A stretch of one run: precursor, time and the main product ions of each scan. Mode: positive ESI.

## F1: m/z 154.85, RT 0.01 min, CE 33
strong (>30%): 135.76 136.87
medium (5-30%): 108.84 109.89 155.05
weak (<5%): 94.97 108.10 111.96 113.03 121.90 122.90 125.93 127.05 137.83

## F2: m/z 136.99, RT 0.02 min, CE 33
strong (>30%): 118.97
weak (<5%): 136.96

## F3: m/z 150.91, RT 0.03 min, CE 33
strong (>30%): 123.06 132.85
medium (5-30%): 122.03 131.95 150.85
weak (<5%): 89.00 107.00 117.99 131.22

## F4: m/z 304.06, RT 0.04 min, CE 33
strong (>30%): 286.96
medium (5-30%): 199.07 286.31
weak (<5%): 111.00 285.48

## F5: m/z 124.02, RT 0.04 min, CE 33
strong (>30%): 106.88 123.87
medium (5-30%): 68.04

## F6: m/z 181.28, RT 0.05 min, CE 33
strong (>30%): 132.96 133.95 135.00
medium (5-30%): 162.16 162.97 164.05
weak (<5%): 131.96 136.06 148.94

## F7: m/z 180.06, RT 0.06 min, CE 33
strong (>30%): 132.96 134.06 163.09
medium (5-30%): 132.19 135.13 146.77 150.89 160.92 161.99
weak (<5%): 122.98 151.99 180.06

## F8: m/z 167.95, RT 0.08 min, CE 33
strong (>30%): 149.00 149.92 150.97
medium (5-30%): 120.99 122.02 134.85 139.01 139.99
weak (<5%): 107.03 108.90 123.04 124.92 130.96 131.90 132.96 140.85 168.07

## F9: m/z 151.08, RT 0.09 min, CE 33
strong (>30%): 122.97 131.84 132.86 151.08
medium (5-30%): 121.99 123.93
weak (<5%): 88.92 105.00 106.97 109.07 131.12 133.90

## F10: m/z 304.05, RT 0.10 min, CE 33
strong (>30%): 286.98
medium (5-30%): 199.07 286.28
weak (<5%): 284.93

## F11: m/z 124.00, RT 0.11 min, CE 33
strong (>30%): 106.86 123.94
medium (5-30%): 67.91
weak (<5%): 105.90

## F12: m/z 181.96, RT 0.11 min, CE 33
strong (>30%): 132.95 133.94 134.97
medium (5-30%): 135.94 163.18 163.94 165.07
weak (<5%): 148.94 161.94

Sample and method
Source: Nicotiana tabacum
Material: leaf
Strain: White Burley
Method: LC-MS positive ion mode, Thermo LTQ
Title: M-CMV infected Nicotiana tabacum
